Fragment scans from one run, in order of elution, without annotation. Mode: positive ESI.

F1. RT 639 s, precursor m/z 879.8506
mz = [265.2522, 266.2568, 576.5082, 577.5156, 578.5214, 579.5244, 580.5275, 581.5396, 582.5426, 603.5318, 604.5380, 605.5403, 606.5443, 862.7802];
int = [1, 1, 2, 17, 63, 100, 81, 3, 2, 6, 32, 66, 57, 6];

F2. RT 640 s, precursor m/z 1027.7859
mz = [116.9692, 195.0363, 265.2522, 339.2932, 575.5026, 577.5226, 601.5140, 603.5284, 605.1384, 605.5439, 629.5469, 881.7503, 885.7861, 1027.7864];
int = [4, 97, 5, 5, 10, 14, 28, 39, 4, 28, 21, 4, 6, 100];

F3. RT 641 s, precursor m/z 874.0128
mz = [369.3528, 574.4838, 574.5890, 575.5034, 575.5297, 576.5065, 577.5217, 578.5244, 599.5060, 600.5049, 600.5968, 602.5172, 856.7513, 856.8519];
int = [54, 21, 100, 61, 13, 100, 15, 13, 20, 76, 19, 18, 39, 33];

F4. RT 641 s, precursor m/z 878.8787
mz = [265.2516, 266.2553, 576.5050, 577.5170, 578.5209, 579.5236, 580.5339, 581.5388, 603.5333, 604.5370, 605.5402, 607.5565, 861.7795, 875.9855];
int = [2, 2, 6, 41, 98, 100, 5, 5, 19, 66, 77, 2, 7, 3];

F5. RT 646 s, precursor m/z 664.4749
mz = [135.1131, 367.3343, 369.3506, 495.2677, 552.3252, 584.4869, 608.4166, 611.3968, 629.4211, 629.5464, 646.3835, 647.4685, 647.5435, 647.5870];
int = [5, 9, 100, 6, 7, 5, 6, 10, 10, 18, 11, 7, 14, 7];

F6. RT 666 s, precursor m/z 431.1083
mz = [116.9678, 134.9786, 195.0359, 237.0828, 431.1101];
int = [14, 3, 61, 100, 8];

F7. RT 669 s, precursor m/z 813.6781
mz = [124.9971, 184.0726, 185.0783, 369.3476, 753.5486, 753.5911, 813.6768];
int = [1, 26, 3, 1, 1, 5, 100];

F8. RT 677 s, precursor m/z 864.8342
mz = [184.0712, 563.5359, 565.5541, 577.5129, 579.5377, 591.5670, 593.5679, 593.5920, 605.5427, 605.5732, 619.5957, 782.5553, 806.5682, 847.8129];
int = [4, 23, 84, 21, 5, 100, 3, 4, 5, 2, 7, 5, 30, 20];

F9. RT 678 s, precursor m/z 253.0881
mz = [59.0634, 88.9377, 114.9517, 116.9682, 134.9779, 152.9881, 193.0002, 195.0368, 253.0917];
int = [44, 2, 2, 68, 6, 2, 1, 100, 12];

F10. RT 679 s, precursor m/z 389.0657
mz = [116.9677, 134.9777, 152.9880, 195.0356, 329.0071, 371.0544, 389.0659];
int = [25, 4, 2, 100, 2, 20, 6];

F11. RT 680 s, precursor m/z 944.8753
mz = [577.5227, 579.5413, 600.5092, 605.5454, 643.5662, 644.5824, 645.5948, 646.6190, 647.5743, 648.6172, 649.5964, 661.6265, 671.6007, 927.8561];
int = [20, 3, 5, 6, 3, 3, 25, 12, 100, 6, 9, 5, 17, 10];

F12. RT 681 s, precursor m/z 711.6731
mz = [59.0628, 195.0349, 217.0233, 326.2372, 369.3542, 384.3490, 658.4202, 676.4370, 694.4457];
int = [100, 16, 9, 6, 29, 18, 31, 8, 54];

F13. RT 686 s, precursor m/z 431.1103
mz = [116.9675, 134.9763, 152.9887, 195.0356, 237.0828, 431.1128];
int = [14, 3, 2, 62, 100, 10];

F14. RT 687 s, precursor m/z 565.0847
mz = [116.9676, 161.0306, 195.0355, 268.9483, 310.9959, 329.0072, 353.0459, 371.0541, 565.0837];
int = [3, 1, 25, 3, 6, 14, 4, 100, 10];

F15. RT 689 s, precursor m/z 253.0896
mz = [59.0626, 88.9375, 114.9524, 116.9680, 134.9785, 152.9875, 195.0359, 253.0894];
int = [41, 2, 2, 61, 6, 2, 100, 11];

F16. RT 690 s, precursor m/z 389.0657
mz = [116.9678, 134.9776, 152.9881, 195.0357, 329.0062, 371.0537, 389.0634];
int = [26, 4, 2, 100, 1, 20, 7];

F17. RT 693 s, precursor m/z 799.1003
mz = [217.0174, 393.0339, 411.0468, 587.0635, 605.0756, 781.0878, 799.1035];
int = [51, 3, 100, 4, 34, 1, 18];

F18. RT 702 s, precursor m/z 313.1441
mz = [59.0630, 91.0550, 105.0302, 149.0227, 187.0254, 205.0871, 226.9900, 239.0733, 269.0233, 295.1781, 295.2148, 296.1938, 296.2190, 313.1469];
int = [5, 89, 7, 100, 5, 30, 11, 6, 5, 6, 9, 8, 5, 51];

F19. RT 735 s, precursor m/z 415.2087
mz = [59.0619, 119.0855, 195.0362, 217.0188, 221.0853, 232.9842, 295.1989, 303.0871, 332.9639, 357.1454, 397.3053, 398.2478, 398.3105, 415.2098];
int = [3, 8, 4, 5, 6, 2, 3, 3, 2, 2, 3, 2, 8, 100];

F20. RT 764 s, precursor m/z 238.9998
mz = [59.0501, 77.0399, 105.0336, 116.9673, 117.9714, 118.9738, 134.9730, 152.8900, 163.0749, 180.9811, 195.0372, 196.0393, 197.0404, 238.9994];
int = [5, 4, 23, 39, 12, 3, 3, 3, 45, 5, 5, 12, 39, 100];

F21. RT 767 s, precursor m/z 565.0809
mz = [116.9679, 195.0355, 268.9495, 286.9628, 295.0051, 310.9959, 329.0071, 353.0440, 371.0549, 371.1666, 565.0869];
int = [2, 24, 3, 2, 2, 5, 14, 3, 100, 2, 12];

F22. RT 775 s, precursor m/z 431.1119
mz = [116.9680, 134.9777, 152.9885, 195.0359, 237.0833, 431.1123];
int = [13, 3, 1, 61, 100, 10];

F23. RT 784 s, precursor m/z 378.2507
mz = [195.0356, 196.0374, 249.1848, 256.9669, 279.0945, 297.0092, 306.2010, 317.9940, 324.2206, 342.2267, 360.2383, 361.2352, 361.3067, 378.2485];
int = [16, 9, 23, 14, 49, 10, 11, 15, 41, 24, 31, 21, 15, 100];

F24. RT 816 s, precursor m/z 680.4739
mz = [439.2040, 495.2645, 551.3262, 607.3899, 663.4552, 680.4788];
int = [3, 17, 19, 26, 100, 15];

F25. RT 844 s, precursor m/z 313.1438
mz = [65.0404, 91.0545, 149.0222, 164.9201, 187.0323, 205.0853, 222.1198, 226.9866, 269.0371, 295.2068, 296.1747, 296.1977, 296.2624, 313.1458];
int = [5, 79, 100, 5, 5, 26, 3, 13, 14, 14, 5, 7, 3, 46];

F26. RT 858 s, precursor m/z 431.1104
mz = [116.9678, 134.9783, 152.9876, 195.0352, 237.0824, 431.1126];
int = [14, 3, 1, 61, 100, 9];

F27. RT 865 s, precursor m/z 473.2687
mz = [59.0633, 114.9493, 116.9673, 134.9771, 195.0352, 237.0831, 237.1125, 279.0940, 388.2037, 412.9764, 473.2640];
int = [6, 1, 17, 2, 90, 100, 3, 19, 4, 2, 35];

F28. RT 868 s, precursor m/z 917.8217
mz = [59.0624, 832.5911, 835.6847, 882.5510, 917.8260];
int = [5, 4, 2, 2, 100];

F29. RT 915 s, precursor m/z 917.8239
mz = [59.0624, 832.5859, 917.8269];
int = [5, 6, 100];

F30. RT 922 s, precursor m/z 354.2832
mz = [59.0505, 87.0451, 103.0764, 175.1310, 218.1555, 273.2577, 309.2316, 312.9723, 319.2338, 319.2612, 336.1763, 337.2213, 337.2609, 354.2826];
int = [10, 8, 28, 19, 4, 7, 4, 12, 5, 9, 4, 40, 3, 100];

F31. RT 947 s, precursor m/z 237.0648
mz = [88.9369, 92.9316, 98.9754, 114.9517, 116.9678, 134.9779, 152.9883, 195.0357];
int = [5, 1, 1, 4, 100, 8, 3, 91];

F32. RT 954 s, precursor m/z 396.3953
mz = [59.0621, 71.0888, 101.0609, 113.1317, 149.0226, 249.0763, 261.1481, 325.2247, 336.1808, 361.2039, 378.1891, 379.2127, 379.2525, 396.3970];
int = [100, 5, 22, 5, 92, 9, 14, 4, 4, 3, 7, 51, 28, 50];

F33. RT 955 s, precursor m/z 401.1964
mz = [59.0629, 195.0349, 217.0173, 259.0669, 280.9330, 281.0356, 340.9592, 341.0150, 341.0641, 341.0972, 343.2964, 365.3246, 383.3294, 401.1984];
int = [7, 5, 5, 12, 4, 5, 10, 5, 3, 14, 4, 4, 13, 100];

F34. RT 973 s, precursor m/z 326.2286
mz = [59.0510, 117.0893, 175.1366, 233.1937, 240.1607, 251.1938, 251.2036, 254.1755, 265.9598, 265.9912, 308.2219, 309.2252, 309.2766, 326.2316];
int = [12, 10, 8, 8, 6, 11, 6, 6, 6, 15, 21, 79, 8, 100];

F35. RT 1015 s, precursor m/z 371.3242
mz = [59.0620, 114.9556, 116.9676, 129.0543, 134.9788, 184.8541, 195.0355, 232.9828, 268.2585, 268.9478, 311.0003, 329.0065, 353.0427, 354.3742];
int = [23, 3, 45, 5, 5, 2, 100, 3, 6, 9, 19, 27, 6, 6];

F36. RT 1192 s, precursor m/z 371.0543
mz = [59.0630, 116.9660, 195.0359, 232.9786, 232.9894, 268.2636, 329.0063, 371.0546];
int = [38, 8, 67, 8, 4, 4, 14, 100];

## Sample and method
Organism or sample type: Homo sapiens
Run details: method: positive mode; treatment: before aromatase inhibitor therapy; time: baseline; clinical group: stopped therapy within 6 months due to arthralgia; material: serum
Data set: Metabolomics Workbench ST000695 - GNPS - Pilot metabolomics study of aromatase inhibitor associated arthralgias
